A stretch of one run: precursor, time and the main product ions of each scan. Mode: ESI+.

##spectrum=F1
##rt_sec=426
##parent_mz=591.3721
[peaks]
  (104.1065, 15%)
  (119.0832, 9%)
  (147.0860, 9%)
  (155.0356, 7%)
  (164.9229, 6%)
  (167.9750, 7%)
  (173.0522, 7%)
  (189.9161, 8%)
  (215.0040, 7%)
  (238.9670, 7%)
  (243.1985, 8%)
  (271.3387, 9%)
  (300.1919, 6%)
  (315.1631, 100%)
  (316.1662, 41%)
  (317.1665, 8%)
  (317.8652, 6%)
  (325.3873, 9%)
  (333.1725, 37%)
  (335.1737, 6%)
  (355.1065, 8%)
  (356.1862, 10%)
  (365.1369, 6%)
  (381.2494, 8%)
  (386.1635, 7%)
  (438.3699, 6%)
  (439.9612, 7%)
  (451.1939, 7%)
  (459.3394, 8%)
  (460.3393, 9%)
  (484.2489, 8%)
  (510.2921, 8%)
  (513.3026, 7%)
  (530.2252, 7%)
  (546.3484, 7%)
  (572.3073, 7%)

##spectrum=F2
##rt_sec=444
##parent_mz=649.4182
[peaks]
  (97.0638, 10%)
  (105.1148, 11%)
  (135.0798, 11%)
  (144.0710, 9%)
  (155.0849, 10%)
  (159.1187, 10%)
  (179.8965, 10%)
  (192.9026, 8%)
  (192.9854, 9%)
  (203.9766, 10%)
  (219.1039, 11%)
  (249.1397, 10%)
  (272.1249, 11%)
  (278.8755, 10%)
  (324.1439, 10%)
  (335.1806, 9%)
  (337.1024, 19%)
  (338.1102, 15%)
  (343.1724, 9%)
  (347.1953, 100%)
  (348.2005, 42%)
  (348.2841, 10%)
  (349.1936, 8%)
  (363.1640, 9%)
  (365.2011, 10%)
  (379.2295, 8%)
  (397.0634, 8%)
  (473.2997, 43%)
  (473.3488, 13%)
  (474.2975, 13%)
  (528.2034, 8%)
  (532.3712, 10%)
  (533.3624, 10%)
  (534.3753, 10%)
  (553.2415, 8%)
  (606.3438, 11%)

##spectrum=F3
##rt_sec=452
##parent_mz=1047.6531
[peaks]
  (80.9517, 9%)
  (104.1043, 8%)
  (152.0108, 9%)
  (218.9097, 6%)
  (239.0896, 8%)
  (263.0237, 6%)
  (279.0812, 5%)
  (305.1403, 6%)
  (312.0931, 7%)
  (329.1700, 5%)
  (330.9902, 9%)
  (382.9119, 6%)
  (399.2868, 52%)
  (399.3412, 15%)
  (400.2859, 16%)
  (401.2871, 7%)
  (403.2945, 6%)
  (413.7932, 6%)
  (417.2973, 100%)
  (418.2996, 32%)
  (419.3058, 5%)
  (419.7709, 5%)
  (420.3087, 7%)
  (530.6548, 5%)
  (535.9386, 6%)
  (555.1834, 7%)
  (574.9679, 7%)
  (615.1470, 7%)
  (615.6894, 6%)
  (653.3222, 9%)
  (662.3801, 6%)
  (677.2740, 5%)
  (740.1595, 6%)
  (751.1460, 6%)
  (834.2178, 6%)
  (904.0959, 6%)

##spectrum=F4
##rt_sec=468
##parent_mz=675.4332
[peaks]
  (131.0778, 14%)
  (133.0910, 8%)
  (151.0076, 8%)
  (176.0248, 9%)
  (178.1092, 9%)
  (190.0775, 8%)
  (207.1057, 11%)
  (211.0897, 9%)
  (241.0824, 7%)
  (250.0409, 13%)
  (277.9666, 9%)
  (282.1415, 11%)
  (298.1492, 7%)
  (311.2649, 16%)
  (312.7818, 9%)
  (337.1087, 10%)
  (338.1055, 8%)
  (338.1458, 13%)
  (348.1876, 10%)
  (348.8890, 9%)
  (349.2103, 100%)
  (350.2189, 63%)
  (362.1607, 8%)
  (369.9880, 8%)
  (371.1666, 18%)
  (371.2067, 8%)
  (372.1553, 9%)
  (400.4652, 11%)
  (416.1054, 10%)
  (466.2132, 7%)
  (486.9029, 8%)
  (489.2392, 12%)
  (558.2416, 9%)
  (614.4373, 7%)
  (648.0516, 11%)
  (673.4049, 7%)

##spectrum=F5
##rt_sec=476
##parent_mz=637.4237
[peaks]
  (87.0431, 12%)
  (195.1121, 9%)
  (203.0606, 9%)
  (233.0288, 10%)
  (245.1148, 10%)
  (247.0607, 8%)
  (250.1794, 8%)
  (271.1159, 8%)
  (280.0719, 8%)
  (287.1622, 8%)
  (295.1674, 12%)
  (334.9842, 9%)
  (336.9846, 8%)
  (340.3318, 8%)
  (351.1950, 9%)
  (366.2961, 9%)
  (367.2364, 9%)
  (375.2335, 10%)
  (379.1599, 9%)
  (381.2879, 9%)
  (411.2780, 11%)
  (434.2132, 10%)
  (453.1549, 9%)
  (500.1644, 9%)
  (530.6002, 8%)
  (543.2068, 10%)
  (544.2130, 8%)
  (545.2427, 11%)
  (559.2271, 14%)
  (560.2227, 9%)
  (579.2422, 12%)
  (588.2523, 14%)
  (614.4868, 9%)
  (634.0352, 8%)
  (635.2512, 12%)
  (637.4252, 100%)

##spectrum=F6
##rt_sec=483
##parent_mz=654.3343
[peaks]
  (166.0993, 6%)
  (207.0972, 6%)
  (209.0758, 7%)
  (217.1281, 5%)
  (218.0899, 6%)
  (223.8849, 5%)
  (263.2269, 8%)
  (267.1796, 5%)
  (268.0674, 5%)
  (283.0237, 6%)
  (290.1443, 6%)
  (295.1090, 8%)
  (317.2521, 5%)
  (320.8204, 5%)
  (336.2842, 5%)
  (337.1053, 43%)
  (338.1069, 21%)
  (339.2853, 100%)
  (339.3387, 5%)
  (340.2892, 11%)
  (341.2939, 5%)
  (346.2153, 6%)
  (348.1061, 6%)
  (348.3027, 5%)
  (351.0534, 6%)
  (351.2281, 23%)
  (363.2192, 6%)
  (376.0888, 6%)
  (386.2373, 6%)
  (393.0728, 5%)
  (430.9717, 5%)
  (474.3006, 6%)
  (478.2523, 6%)
  (490.2951, 6%)
  (606.4858, 6%)
  (637.3034, 9%)

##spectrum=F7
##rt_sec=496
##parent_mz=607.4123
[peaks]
  (95.0475, 13%)
  (156.9946, 24%)
  (167.0925, 11%)
  (183.1669, 13%)
  (187.1213, 14%)
  (190.1381, 10%)
  (217.1278, 10%)
  (229.1174, 10%)
  (233.1550, 13%)
  (245.1182, 9%)
  (245.1586, 13%)
  (246.2399, 11%)
  (251.1238, 14%)
  (262.2509, 12%)
  (280.0589, 12%)
  (310.3122, 9%)
  (320.1732, 10%)
  (329.1489, 9%)
  (333.2062, 10%)
  (337.1100, 14%)
  (368.0563, 11%)
  (377.2417, 17%)
  (391.2742, 11%)
  (428.7220, 14%)
  (474.2056, 12%)
  (501.2281, 15%)
  (515.3419, 17%)
  (515.3724, 16%)
  (516.3473, 21%)
  (517.3008, 10%)
  (517.3416, 11%)
  (559.2292, 10%)
  (589.4039, 14%)
  (605.2324, 11%)
  (605.3139, 12%)
  (607.4125, 100%)

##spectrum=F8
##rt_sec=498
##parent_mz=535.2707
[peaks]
  (113.0571, 4%)
  (137.0532, 4%)
  (146.9871, 4%)
  (149.0476, 6%)
  (177.1238, 4%)
  (181.0850, 4%)
  (211.1216, 7%)
  (219.2129, 5%)
  (235.2081, 5%)
  (251.0543, 5%)
  (258.1559, 4%)
  (262.1219, 5%)
  (282.2800, 9%)
  (298.1047, 5%)
  (337.1160, 4%)
  (363.1338, 4%)
  (364.1709, 5%)
  (393.2385, 9%)
  (406.2063, 5%)
  (419.1622, 5%)
  (434.2524, 5%)
  (435.2511, 10%)
  (447.2183, 14%)
  (448.2596, 4%)
  (461.2196, 5%)
  (464.2669, 5%)
  (474.3134, 5%)
  (497.2791, 8%)
  (498.2725, 6%)
  (506.2284, 6%)
  (507.2786, 27%)
  (508.2782, 14%)
  (509.2959, 6%)
  (522.0312, 5%)
  (533.2627, 5%)
  (535.2720, 100%)

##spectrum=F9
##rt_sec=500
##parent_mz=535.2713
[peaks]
  (80.9643, 3%)
  (104.0112, 5%)
  (186.0785, 3%)
  (254.0556, 4%)
  (282.2788, 4%)
  (297.1345, 4%)
  (309.1681, 4%)
  (311.7600, 3%)
  (319.2312, 4%)
  (319.7607, 3%)
  (323.8294, 4%)
  (353.1091, 5%)
  (363.1778, 4%)
  (372.2556, 4%)
  (380.0704, 4%)
  (383.0409, 3%)
  (400.2037, 3%)
  (407.4736, 5%)
  (417.3883, 3%)
  (419.1873, 3%)
  (419.2383, 4%)
  (423.8461, 3%)
  (433.1938, 5%)
  (434.2409, 6%)
  (435.2536, 11%)
  (447.2172, 7%)
  (448.2339, 5%)
  (471.3183, 3%)
  (477.2145, 4%)
  (497.2792, 8%)
  (497.3947, 4%)
  (506.2786, 3%)
  (507.2762, 9%)
  (508.2699, 5%)
  (532.2871, 4%)
  (535.2712, 100%)

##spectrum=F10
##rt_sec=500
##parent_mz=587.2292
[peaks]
  (124.0429, 7%)
  (163.0851, 5%)
  (185.1280, 8%)
  (199.1144, 6%)
  (201.1617, 6%)
  (229.0632, 5%)
  (250.2614, 5%)
  (259.1280, 7%)
  (284.1321, 6%)
  (304.1207, 6%)
  (311.1251, 6%)
  (339.2109, 7%)
  (372.1635, 6%)
  (399.2296, 6%)
  (421.2717, 7%)
  (455.2270, 7%)
  (456.2380, 10%)
  (457.1801, 5%)
  (459.3248, 6%)
  (468.2248, 6%)
  (472.1861, 6%)
  (483.2196, 9%)
  (484.2198, 12%)
  (496.1835, 6%)
  (497.1904, 6%)
  (498.2418, 6%)
  (501.2357, 10%)
  (511.2146, 11%)
  (512.2206, 9%)
  (514.2399, 9%)
  (527.2106, 18%)
  (527.3090, 6%)
  (528.2224, 6%)
  (543.2436, 7%)
  (545.2432, 8%)
  (587.2289, 100%)

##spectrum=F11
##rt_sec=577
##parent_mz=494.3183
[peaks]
  (55.9784, 28%)
  (123.0530, 30%)
  (124.0938, 34%)
  (137.0579, 26%)
  (147.0113, 26%)
  (148.9798, 23%)
  (162.9075, 24%)
  (168.0420, 32%)
  (169.9025, 28%)
  (175.0321, 27%)
  (176.1121, 30%)
  (198.8635, 49%)
  (211.0842, 26%)
  (215.1207, 28%)
  (221.9202, 25%)
  (224.0188, 23%)
  (233.0275, 30%)
  (237.1451, 22%)
  (263.1369, 23%)
  (278.9189, 26%)
  (281.1710, 26%)
  (283.1812, 30%)
  (289.1703, 31%)
  (309.1044, 28%)
  (310.7044, 23%)
  (328.7270, 30%)
  (353.1538, 25%)
  (364.1614, 40%)
  (365.1653, 100%)
  (375.2030, 35%)
  (383.8115, 25%)
  (399.1739, 28%)
  (419.2260, 28%)
  (427.1674, 25%)
  (445.2473, 28%)
  (456.3049, 30%)

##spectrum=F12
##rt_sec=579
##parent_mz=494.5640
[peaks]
  (105.0721, 42%)
  (162.1092, 39%)
  (166.0969, 33%)
  (172.1146, 33%)
  (176.0672, 35%)
  (179.1056, 35%)
  (182.8978, 33%)
  (184.2094, 39%)
  (195.1206, 38%)
  (213.9821, 27%)
  (215.9962, 44%)
  (216.8267, 46%)
  (217.0638, 30%)
  (218.0725, 27%)
  (219.9258, 27%)
  (226.9500, 36%)
  (235.1442, 46%)
  (241.0549, 29%)
  (243.9399, 38%)
  (251.0669, 37%)
  (253.0426, 30%)
  (256.8227, 41%)
  (260.8266, 35%)
  (263.1271, 36%)
  (270.3198, 37%)
  (293.1728, 37%)
  (309.1057, 33%)
  (363.1680, 44%)
  (365.1644, 100%)
  (375.8770, 27%)
  (383.1847, 31%)
  (388.1190, 39%)
  (417.4206, 33%)
  (425.3000, 32%)
  (479.2791, 31%)
  (492.2684, 37%)

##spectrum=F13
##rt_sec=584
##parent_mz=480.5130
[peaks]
  (51.0087, 5%)
  (80.9473, 5%)
  (82.9455, 5%)
  (88.0746, 5%)
  (102.0891, 5%)
  (117.0333, 5%)
  (163.1483, 4%)
  (173.1094, 6%)
  (183.1046, 6%)
  (184.8842, 5%)
  (185.8938, 5%)
  (186.1893, 5%)
  (187.1127, 5%)
  (206.0570, 6%)
  (213.0087, 5%)
  (228.2296, 12%)
  (234.1025, 5%)
  (237.1171, 6%)
  (249.1645, 6%)
  (256.2617, 9%)
  (267.1217, 5%)
  (275.1202, 6%)
  (279.1541, 5%)
  (287.3102, 5%)
  (293.1621, 5%)
  (323.1779, 6%)
  (326.3361, 6%)
  (333.1707, 5%)
  (335.1548, 5%)
  (337.1021, 11%)
  (343.1279, 6%)
  (385.9791, 5%)
  (390.7820, 5%)
  (447.4093, 5%)
  (461.3241, 6%)
  (480.5123, 100%)

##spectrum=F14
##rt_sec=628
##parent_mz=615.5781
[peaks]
  (108.9917, 11%)
  (125.0233, 12%)
  (126.1349, 12%)
  (140.9057, 13%)
  (147.0156, 11%)
  (149.1423, 16%)
  (156.9397, 10%)
  (158.9709, 10%)
  (175.0320, 11%)
  (190.0256, 13%)
  (195.0150, 11%)
  (196.8630, 14%)
  (208.8948, 11%)
  (221.1449, 12%)
  (234.7419, 14%)
  (236.1022, 12%)
  (248.1148, 10%)
  (262.0093, 11%)
  (283.1710, 13%)
  (283.8304, 11%)
  (287.0949, 11%)
  (297.2028, 11%)
  (298.0292, 10%)
  (301.0154, 10%)
  (311.0827, 11%)
  (323.2070, 10%)
  (326.1620, 13%)
  (338.9105, 11%)
  (356.2573, 12%)
  (363.2096, 13%)
  (374.9025, 14%)
  (390.9712, 10%)
  (469.3844, 11%)
  (557.4813, 11%)
  (559.5118, 10%)
  (615.5873, 100%)

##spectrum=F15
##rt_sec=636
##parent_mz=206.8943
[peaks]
  (77.9873, 8%)
  (83.0617, 11%)
  (106.0608, 6%)
  (119.0587, 12%)
  (119.0909, 3%)
  (121.0722, 6%)
  (123.0784, 8%)
  (124.0868, 8%)
  (125.0821, 10%)
  (131.0605, 7%)
  (137.0814, 5%)
  (146.0770, 10%)
  (147.0806, 8%)
  (148.0919, 8%)
  (149.0698, 10%)
  (149.1086, 6%)
  (150.0658, 100%)
  (150.1066, 12%)
  (151.0715, 7%)
  (162.1069, 6%)
  (164.1227, 10%)
  (165.1302, 5%)
  (166.0991, 14%)
  (188.0799, 8%)
  (190.0945, 7%)
  (205.1143, 7%)

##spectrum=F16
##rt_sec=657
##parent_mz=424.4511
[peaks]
  (85.0994, 12%)
  (87.9748, 12%)
  (90.9776, 10%)
  (96.9205, 13%)
  (107.9690, 12%)
  (123.1147, 14%)
  (133.0843, 12%)
  (146.0704, 12%)
  (161.0227, 16%)
  (171.9660, 9%)
  (181.1627, 11%)
  (183.0646, 10%)
  (184.8873, 11%)
  (202.2034, 10%)
  (206.8915, 12%)
  (215.1090, 10%)
  (223.1360, 10%)
  (229.1565, 10%)
  (234.0390, 10%)
  (242.2849, 11%)
  (251.1363, 12%)
  (256.2611, 10%)
  (256.8132, 11%)
  (281.1277, 10%)
  (281.8481, 12%)
  (284.2963, 12%)
  (295.1519, 11%)
  (295.1776, 14%)
  (305.1164, 10%)
  (308.0994, 11%)
  (311.1951, 10%)
  (335.2173, 11%)
  (383.1459, 10%)
  (396.2126, 11%)
  (422.2240, 11%)
  (424.4540, 100%)

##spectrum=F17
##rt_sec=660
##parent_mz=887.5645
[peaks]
  (162.0454, 13%)
  (176.0629, 14%)
  (180.8973, 13%)
  (196.8593, 14%)
  (197.0825, 14%)
  (233.0115, 14%)
  (256.8220, 19%)
  (266.0527, 13%)
  (270.9680, 12%)
  (278.0323, 12%)
  (295.8601, 12%)
  (309.9295, 14%)
  (337.1042, 13%)
  (358.9614, 12%)
  (389.1210, 12%)
  (426.9401, 13%)
  (443.2306, 14%)
  (449.2270, 12%)
  (470.8119, 12%)
  (484.0811, 13%)
  (488.6624, 12%)
  (507.1498, 12%)
  (521.2581, 15%)
  (531.2448, 23%)
  (532.2303, 12%)
  (539.4085, 12%)
  (540.8221, 15%)
  (560.2713, 12%)
  (577.2446, 14%)
  (591.2584, 100%)
  (592.2568, 51%)
  (608.2623, 44%)
  (609.2682, 84%)
  (610.2708, 63%)
  (611.2690, 12%)
  (887.5594, 67%)

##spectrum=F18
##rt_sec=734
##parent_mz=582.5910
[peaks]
  (80.9499, 19%)
  (105.0047, 19%)
  (123.0417, 17%)
  (143.0206, 19%)
  (158.9707, 15%)
  (160.0402, 14%)
  (174.9345, 14%)
  (177.0601, 19%)
  (190.0226, 17%)
  (200.8739, 17%)
  (220.9424, 20%)
  (222.8625, 17%)
  (239.9140, 18%)
  (281.0439, 14%)
  (281.2966, 29%)
  (281.9611, 17%)
  (282.2789, 81%)
  (282.3175, 27%)
  (283.0536, 14%)
  (283.2805, 57%)
  (286.1187, 15%)
  (296.3326, 14%)
  (299.3055, 100%)
  (300.3116, 28%)
  (318.1696, 16%)
  (324.9816, 25%)
  (325.1286, 14%)
  (333.1636, 15%)
  (355.1322, 17%)
  (368.2386, 16%)
  (457.2983, 14%)
  (467.3167, 15%)
  (522.5396, 17%)
  (537.5312, 20%)
  (579.4808, 30%)
  (580.4911, 18%)

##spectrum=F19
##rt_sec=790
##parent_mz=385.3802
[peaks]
  (102.0703, 12%)
  (106.0651, 9%)
  (125.0704, 8%)
  (127.1510, 13%)
  (135.0088, 11%)
  (141.1352, 12%)
  (147.0576, 12%)
  (147.0937, 7%)
  (160.0862, 12%)
  (166.1026, 10%)
  (189.1012, 8%)
  (212.1172, 11%)
  (215.0892, 11%)
  (225.1247, 9%)
  (230.1452, 9%)
  (238.1050, 6%)
  (240.2292, 10%)
  (242.1309, 6%)
  (246.9773, 7%)
  (257.1518, 13%)
  (265.1149, 7%)
  (287.1348, 9%)
  (299.2636, 7%)
  (311.1365, 8%)
  (313.1700, 8%)
  (318.1533, 5%)
  (324.1595, 10%)
  (324.3290, 100%)
  (325.3347, 24%)
  (327.1045, 6%)
  (327.1369, 6%)
  (327.7736, 6%)
  (358.1822, 5%)
  (368.2022, 8%)
  (369.1756, 9%)
  (370.1961, 12%)

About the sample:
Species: Porites
Mass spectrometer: maXis
Study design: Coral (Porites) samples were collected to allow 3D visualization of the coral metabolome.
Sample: material: coral tissue
Data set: 3D Coral Metabolomics
